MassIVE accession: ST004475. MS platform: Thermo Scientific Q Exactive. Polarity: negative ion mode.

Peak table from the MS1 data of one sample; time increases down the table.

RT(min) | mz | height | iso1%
15.53 | 157.108 | 3.0e4 | -
15.54 | 74.024 | 3.2e5 | -
15.54 | 102.056 | 2.0e5 | -
15.54 | 184.098 | 1.6e5 | -
15.54 | 123.057 | 1.5e5 | -
15.54 | 124.040 | 1.3e5 | -
15.54 | 164.072 | 1.3e5 | -
15.54 | 165.078 | 1.3e5 | -
15.54 | 88.040 | 1.1e5 | -
15.54 | 143.916 | 1.1e5 | -
15.54 | 150.056 | 9.2e4 | -
15.54 | 136.040 | 9.1e4 | -
15.54 | 133.051 | 8.9e4 | -
15.54 | 151.051 | 7.6e4 | -
15.54 | 144.045 | 7.2e4 | -
15.54 | 108.046 | 6.7e4 | -
15.54 | 125.036 | 5.6e4 | -
15.54 | 110.025 | 5.4e4 | -
15.54 | 221.067 | 5.4e4 | -
15.54 | 137.072 | 5.2e4 | -
15.54 | 138.067 | 4.8e4 | -
15.54 | 181.062 | 4.7e4 | -
15.54 | 153.067 | 4.6e4 | -
15.54 | 92.025 | 4.3e4 | -
15.54 | 152.083 | 3.9e4 | -
15.54 | 303.233 | 3.9e4 | -
15.54 | 189.040 | 3.5e4 | -
15.54 | 113.036 | 3.2e4 | -
15.55 | 117.056 | 3.2e5 | -
15.55 | 131.071 | 2.6e5 | -
15.55 | 186.104 | 2.6e5 | -
15.55 | 128.035 | 2.2e5 | -
15.55 | 293.176 | 2.2e5 | 18
15.55 | 224.166 | 2.2e5 | -
15.55 | 124.052 | 1.8e5 | -
15.55 | 145.087 | 1.7e5 | -
15.55 | 145.098 | 1.5e5 | -
15.55 | 144.067 | 1.4e5 | -
15.55 | 158.082 | 1.4e5 | -
15.55 | 171.066 | 1.3e5 | -
15.55 | 213.150 | 1.3e5 | -
15.55 | 137.036 | 1.3e5 | -
15.55 | 135.045 | 1.1e5 | 16
15.55 | 173.082 | 1.1e5 | -
15.55 | 99.045 | 1.1e5 | -
15.55 | 159.103 | 1.1e5 | -
15.55 | 172.098 | 1.1e5 | -
15.55 | 185.118 | 1.0e5 | -
15.55 | 173.118 | 1.0e5 | -
15.55 | 215.051 | 9.7e4 | -
15.55 | 98.972 | 9.7e4 | -
15.55 | 100.004 | 9.4e4 | -
15.55 | 243.124 | 8.7e4 | -
15.55 | 221.155 | 8.1e4 | -
15.55 | 118.030 | 8.1e4 | -
15.55 | 92.034 | 8.0e4 | -
15.55 | 242.176 | 7.9e4 | -
15.55 | 352.213 | 7.8e4 | -
15.55 | 255.197 | 7.6e4 | -
15.55 | 119.077 | 7.2e4 | -
15.55 | 298.932 | 7.0e4 | -
15.55 | 167.071 | 7.0e4 | -
15.55 | 127.077 | 6.1e4 | -
15.55 | 166.087 | 5.8e4 | -
15.55 | 139.020 | 5.8e4 | -
15.55 | 201.113 | 5.4e4 | -
15.55 | 131.083 | 5.2e4 | -
15.55 | 257.140 | 5.1e4 | -
15.55 | 158.072 | 5.1e4 | -
15.55 | 254.959 | 5.1e4 | -
15.55 | 187.134 | 5.0e4 | -
15.55 | 142.051 | 4.7e4 | -
15.55 | 197.082 | 4.7e4 | -
15.55 | 303.145 | 4.6e4 | -
15.55 | 141.030 | 4.6e4 | -
15.55 | 132.057 | 4.6e4 | -
15.55 | 225.113 | 4.5e4 | -
15.55 | 128.072 | 4.4e4 | -
15.55 | 241.108 | 4.4e4 | -
15.55 | 162.020 | 4.2e4 | -
15.55 | 241.145 | 4.2e4 | -
15.55 | 148.044 | 4.1e4 | -
15.55 | 140.035 | 4.1e4 | -
15.55 | 155.046 | 4.1e4 | -
15.55 | 213.113 | 4.1e4 | -
15.55 | 138.056 | 4.0e4 | -
15.55 | 227.165 | 3.9e4 | -
15.55 | 166.062 | 3.9e4 | -
15.55 | 305.161 | 3.8e4 | -
15.55 | 317.161 | 3.8e4 | -
15.55 | 140.072 | 3.8e4 | -
15.55 | 99.020 | 3.7e4 | -
15.55 | 105.019 | 3.7e4 | -
15.55 | 195.077 | 3.7e4 | -
15.55 | 148.028 | 3.7e4 | -
15.55 | 152.072 | 3.7e4 | -
15.55 | 172.106 | 3.6e4 | -
15.55 | 154.087 | 3.6e4 | -
15.55 | 154.051 | 3.6e4 | -
15.55 | 235.182 | 3.5e4 | -
15.55 | 146.082 | 3.4e4 | -
15.55 | 141.067 | 3.2e4 | -
15.55 | 168.103 | 3.2e4 | -
15.55 | 152.047 | 3.2e4 | -
15.55 | 156.067 | 3.1e4 | -
15.56 | 96.939 | 2.7e5 | -
15.56 | 99.926 | 1.6e5 | -
15.56 | 117.929 | 1.0e5 | -
15.56 | 163.025 | 9.7e4 | -
15.56 | 336.887 | 9.2e4 | -
15.56 | 217.836 | 6.3e4 | -
15.56 | 173.009 | 4.8e4 | -
15.56 | 205.035 | 4.6e4 | -
15.56 | 456.846 | 4.2e4 | -
15.56 | 175.025 | 3.3e4 | -
15.57 | 216.928 | 3.4e5 | -
15.57 | 314.905 | 1.7e5 | -
15.57 | 159.965 | 1.7e5 | -
15.57 | 198.918 | 8.1e4 | -
15.57 | 274.872 | 5.6e4 | -
15.57 | 136.892 | 5.3e4 | -
15.57 | 80.963 | 4.7e4 | -
15.57 | 114.934 | 4.6e4 | -
15.57 | 158.925 | 3.5e4 | -
15.58 | 269.212 | 1.9e5 | -
15.58 | 134.895 | 1.8e5 | -
15.58 | 297.243 | 1.3e5 | -
15.58 | 271.228 | 1.3e5 | -
15.58 | 197.895 | 7.4e4 | -
15.58 | 201.150 | 5.7e4 | -
15.58 | 107.036 | 4.5e4 | -
15.58 | 140.977 | 4.4e4 | -
15.58 | 299.259 | 4.4e4 | -
15.58 | 227.129 | 4.4e4 | -
15.58 | 239.129 | 3.7e4 | -
15.58 | 109.030 | 3.7e4 | -
15.59 | 292.923 | 1.5e5 | -
15.59 | 412.882 | 8.2e4 | -
15.59 | 179.056 | 6.5e4 | -
15.59 | 137.061 | 5.7e4 | -
15.59 | 236.903 | 5.0e4 | -
15.59 | 191.106 | 4.4e4 | -
15.59 | 118.999 | 3.7e4 | -
15.60 | 116.983 | 6.4e4 | -
15.60 | 199.134 | 6.2e4 | -
15.60 | 242.080 | 5.1e4 | -
15.60 | 434.864 | 4.7e4 | -
15.60 | 334.880 | 3.2e4 | -
15.61 | 254.913 | 2.4e5 | -
15.61 | 78.936 | 7.3e4 | -
15.61 | 252.924 | 7.2e4 | -
15.61 | 301.217 | 4.3e4 | -
15.61 | 168.043 | 3.8e4 | -
15.62 | 234.914 | 5.1e4 | -
15.62 | 314.880 | 3.3e4 | -
15.63 | 220.073 | 4.8e4 | -
15.75 | 151.061 | 7.9e4 | -
15.77 | 92.034 | 7.4e4 | -
15.77 | 417.322 | 6.7e4 | -
15.77 | 118.051 | 5.4e4 | -
15.77 | 77.015 | 3.4e4 | -
15.77 | 119.077 | 3.2e4 | -
15.78 | 346.260 | 9.6e4 | -
15.78 | 154.940 | 7.0e4 | -
15.78 | 165.078 | 6.9e4 | -
15.78 | 280.910 | 4.0e4 | -
15.82 | 278.921 | 3.9e4 | -
15.83 | 155.063 | 7.1e4 | -
15.87 | 173.957 | 3.9e4 | -
15.89 | 293.997 | 4.4e4 | -
15.91 | 175.946 | 3.3e4 | -
15.92 | 97.001 | 1.0e5 | -
15.92 | 141.071 | 9.5e4 | -
15.92 | 94.951 | 4.2e4 | -
15.93 | 96.939 | 1.1e5 | -
15.93 | 140.964 | 1.1e5 | -
15.93 | 154.941 | 7.2e4 | -
15.94 | 200.943 | 8.3e4 | -
15.95 | 294.993 | 1.7e5 | -
15.95 | 140.963 | 1.0e5 | -
15.96 | 96.939 | 1.1e5 | -
15.96 | 154.940 | 7.4e4 | -
15.96 | 173.957 | 3.1e4 | -
15.97 | 97.000 | 1.1e5 | -
15.97 | 141.070 | 1.0e5 | -
15.97 | 155.063 | 7.2e4 | -
15.98 | 96.960 | 2.8e5 | -
16.01 | 173.957 | 3.5e4 | -
16.02 | 95.011 | 4.0e4 | -
16.03 | 97.000 | 1.1e5 | -
16.04 | 98.974 | 6.2e4 | -
16.07 | 173.957 | 3.5e4 | -
16.09 | 96.960 | 2.7e5 | -
16.09 | 157.006 | 9.4e4 | 10
16.13 | 119.077 | 9.4e4 | -
16.13 | 105.017 | 8.9e4 | -
16.13 | 118.051 | 5.5e4 | -
16.13 | 118.994 | 5.2e4 | -
16.13 | 191.113 | 4.9e4 | -
16.13 | 104.021 | 4.4e4 | -
16.17 | 140.963 | 1.1e5 | -
16.17 | 96.939 | 1.0e5 | -
16.17 | 157.006 | 8.6e4 | -
16.17 | 154.939 | 7.7e4 | -
16.17 | 94.951 | 5.1e4 | -
16.19 | 141.070 | 1.1e5 | -
16.19 | 121.073 | 9.5e4 | -
16.19 | 92.035 | 6.9e4 | -
16.19 | 120.988 | 5.5e4 | -
16.19 | 130.051 | 5.5e4 | -
16.19 | 118.051 | 4.8e4 | -
16.19 | 123.036 | 4.5e4 | -
16.19 | 77.015 | 4.4e4 | -
16.21 | 173.957 | 4.0e4 | -
16.22 | 141.071 | 1.1e5 | -
16.22 | 155.064 | 7.6e4 | -
16.26 | 96.960 | 2.7e5 | -
16.27 | 95.010 | 5.3e4 | -
16.29 | 94.951 | 5.2e4 | -
16.30 | 140.963 | 1.1e5 | -
16.30 | 96.939 | 9.9e4 | -
16.30 | 154.940 | 7.6e4 | -
16.32 | 157.006 | 7.8e4 | -
16.32 | 173.957 | 4.3e4 | -
16.33 | 96.960 | 2.7e5 | -
16.34 | 96.939 | 9.7e4 | -
16.34 | 154.940 | 8.0e4 | -
16.36 | 140.964 | 1.0e5 | -
16.38 | 155.064 | 7.2e4 | -
16.41 | 141.070 | 9.1e4 | -
16.41 | 97.000 | 8.1e4 | -
16.41 | 155.063 | 6.7e4 | -
16.41 | 95.010 | 4.4e4 | -
16.43 | 96.960 | 2.7e5 | -
16.43 | 130.061 | 2.0e5 | -
16.43 | 124.052 | 1.3e5 | -
16.43 | 135.051 | 1.1e5 | -
16.43 | 269.212 | 9.2e4 | -
16.43 | 164.072 | 7.7e4 | -
16.43 | 224.166 | 7.5e4 | -
16.43 | 99.047 | 7.1e4 | -
16.43 | 165.078 | 6.4e4 | -
16.43 | 297.243 | 6.1e4 | -
16.43 | 271.228 | 6.1e4 | -
16.43 | 346.260 | 5.9e4 | -
16.43 | 151.051 | 5.5e4 | -
16.43 | 132.057 | 4.9e4 | -
16.43 | 137.072 | 4.7e4 | -
16.43 | 111.057 | 4.3e4 | -
16.43 | 144.067 | 4.1e4 | -
16.43 | 158.082 | 3.5e4 | -
16.43 | 150.067 | 3.4e4 | -
16.43 | 138.067 | 3.3e4 | -
16.43 | 147.067 | 3.1e4 | -
16.43 | 148.063 | 3.0e4 | -
16.44 | 140.963 | 1.1e5 | -
16.44 | 96.939 | 9.6e4 | -
16.45 | 154.940 | 7.7e4 | -
16.46 | 157.006 | 8.7e4 | 13
16.46 | 92.034 | 3.6e4 | -
16.47 | 118.994 | 5.6e4 | -
16.47 | 119.077 | 5.3e4 | -
16.47 | 123.036 | 3.1e4 | -
16.50 | 173.957 | 4.5e4 | -
16.51 | 141.071 | 1.1e5 | -
16.51 | 97.000 | 8.6e4 | -
16.52 | 155.064 | 7.6e4 | -
16.52 | 95.010 | 5.5e4 | -
16.55 | 140.963 | 1.1e5 | -
16.55 | 96.939 | 9.0e4 | -
16.55 | 154.940 | 8.2e4 | -
16.57 | 94.951 | 5.5e4 | -
16.59 | 95.011 | 5.0e4 | -
16.61 | 96.960 | 2.5e5 | -
16.68 | 135.045 | 1.3e5 | -
16.68 | 269.212 | 1.1e5 | -
16.68 | 97.000 | 9.0e4 | -
16.68 | 271.228 | 7.1e4 | -
16.68 | 137.061 | 6.8e4 | -
16.68 | 165.078 | 4.9e4 | -
16.68 | 132.057 | 4.5e4 | -
16.68 | 137.072 | 3.8e4 | -
16.75 | 141.070 | 1.1e5 | -
16.75 | 155.063 | 8.4e4 | -
16.88 | 96.960 | 2.5e5 | -
16.90 | 92.034 | 1.1e5 | -
16.90 | 118.994 | 9.4e4 | -
16.90 | 118.051 | 6.4e4 | -
16.90 | 77.015 | 5.3e4 | -
16.90 | 123.036 | 3.0e4 | -
16.92 | 141.071 | 1.2e5 | -
16.93 | 130.061 | 2.3e5 | -
16.93 | 124.052 | 1.2e5 | -
16.93 | 224.166 | 9.6e4 | -
16.93 | 269.212 | 9.0e4 | -
16.93 | 99.047 | 6.7e4 | -
16.93 | 271.228 | 6.4e4 | -
16.93 | 165.078 | 6.1e4 | -
16.93 | 137.061 | 5.2e4 | -
16.93 | 132.057 | 4.9e4 | -
16.93 | 158.082 | 4.4e4 | -
16.93 | 137.072 | 4.4e4 | -
16.93 | 172.098 | 3.1e4 | -
16.93 | 107.036 | 3.0e4 | -
16.95 | 94.951 | 5.4e4 | -
17.00 | 154.940 | 8.3e4 | -
17.01 | 141.070 | 1.1e5 | -
17.02 | 119.076 | 5.6e4 | -
17.03 | 120.038 | 2.4e5 | -
17.04 | 140.963 | 1.1e5 | -
17.04 | 154.940 | 9.0e4 | -
17.04 | 96.939 | 8.3e4 | -
17.08 | 123.036 | 4.5e4 | -
17.10 | 135.045 | 9.0e4 | -
17.12 | 271.228 | 6.4e4 | -
17.13 | 141.071 | 1.1e5 | -
17.13 | 97.000 | 7.7e4 | -
17.14 | 135.045 | 9.1e4 | -
17.14 | 390.294 | 7.4e4 | -
17.15 | 140.964 | 1.0e5 | -
17.15 | 154.941 | 7.7e4 | -
17.15 | 96.939 | 7.0e4 | -
17.15 | 94.951 | 5.2e4 | -
17.17 | 130.061 | 1.9e5 | -
17.17 | 269.212 | 1.7e5 | -
17.17 | 124.052 | 1.7e5 | -
17.17 | 271.228 | 1.1e5 | -
17.17 | 297.243 | 1.0e5 | -
17.17 | 224.166 | 8.3e4 | -
17.17 | 191.113 | 7.9e4 | -
17.17 | 165.078 | 6.8e4 | -
17.17 | 99.047 | 6.4e4 | -
17.17 | 158.082 | 5.7e4 | -
17.17 | 172.098 | 4.9e4 | -
17.17 | 175.118 | 4.6e4 | -
17.17 | 161.063 | 4.4e4 | -
17.17 | 187.134 | 3.9e4 | -
17.19 | 141.070 | 1.0e5 | -
17.19 | 97.000 | 7.7e4 | -
17.26 | 124.052 | 1.4e5 | -
17.26 | 269.212 | 1.3e5 | -
17.26 | 164.072 | 9.0e4 | -
17.26 | 124.040 | 8.9e4 | -
17.26 | 271.228 | 8.2e4 | -
17.26 | 145.087 | 7.8e4 | -
17.26 | 116.035 | 7.5e4 | -
17.26 | 224.166 | 7.2e4 | -
17.26 | 159.103 | 7.0e4 | -
17.26 | 90.028 | 6.1e4 | -
17.26 | 158.082 | 6.0e4 | -
17.26 | 191.113 | 5.9e4 | -
17.26 | 144.067 | 5.7e4 | -
17.26 | 173.118 | 4.9e4 | -
17.26 | 165.078 | 4.6e4 | -
17.26 | 201.150 | 4.1e4 | -
17.26 | 77.015 | 3.9e4 | -
17.26 | 215.051 | 3.0e4 | -
17.27 | 98.025 | 1.9e5 | -
17.27 | 92.034 | 9.0e4 | -
17.27 | 121.073 | 7.8e4 | -
17.27 | 120.988 | 6.7e4 | -
17.27 | 100.004 | 6.6e4 | -
17.27 | 118.051 | 5.7e4 | -
17.27 | 123.036 | 3.5e4 | -
17.29 | 195.906 | 2.2e5 | -
17.29 | 140.963 | 1.1e5 | -
17.29 | 173.957 | 6.8e4 | -
17.29 | 94.951 | 6.1e4 | -
17.34 | 192.911 | 7.3e4 | -
17.36 | 272.883 | 9.8e4 | -
17.36 | 155.063 | 8.6e4 | -
17.36 | 196.902 | 3.9e4 | -
17.39 | 140.964 | 1.0e5 | -
17.39 | 154.941 | 7.5e4 | -
17.39 | 96.939 | 7.0e4 | -
17.41 | 130.061 | 3.6e5 | -
17.41 | 94.030 | 2.7e5 | -
17.41 | 135.045 | 2.2e5 | -
17.41 | 124.052 | 2.1e5 | -
17.41 | 269.212 | 2.0e5 | -
17.41 | 123.057 | 1.9e5 | -
17.41 | 271.228 | 1.6e5 | -
17.41 | 224.166 | 1.5e5 | -
17.41 | 124.040 | 1.5e5 | -
17.41 | 99.047 | 1.4e5 | -
17.41 | 165.078 | 1.4e5 | -
17.41 | 297.243 | 1.3e5 | -
17.41 | 108.046 | 1.2e5 | -
17.41 | 144.045 | 1.1e5 | -
17.41 | 118.030 | 1.0e5 | -
17.41 | 191.113 | 1.0e5 | -
17.41 | 137.061 | 9.9e4 | -
17.41 | 137.072 | 9.8e4 | -
17.41 | 132.057 | 9.6e4 | -
17.41 | 164.072 | 9.4e4 | -
17.41 | 213.150 | 9.0e4 | -
17.41 | 125.036 | 8.8e4 | -
17.41 | 165.067 | 7.6e4 | -
17.41 | 346.260 | 7.4e4 | -
17.41 | 151.051 | 7.3e4 | -
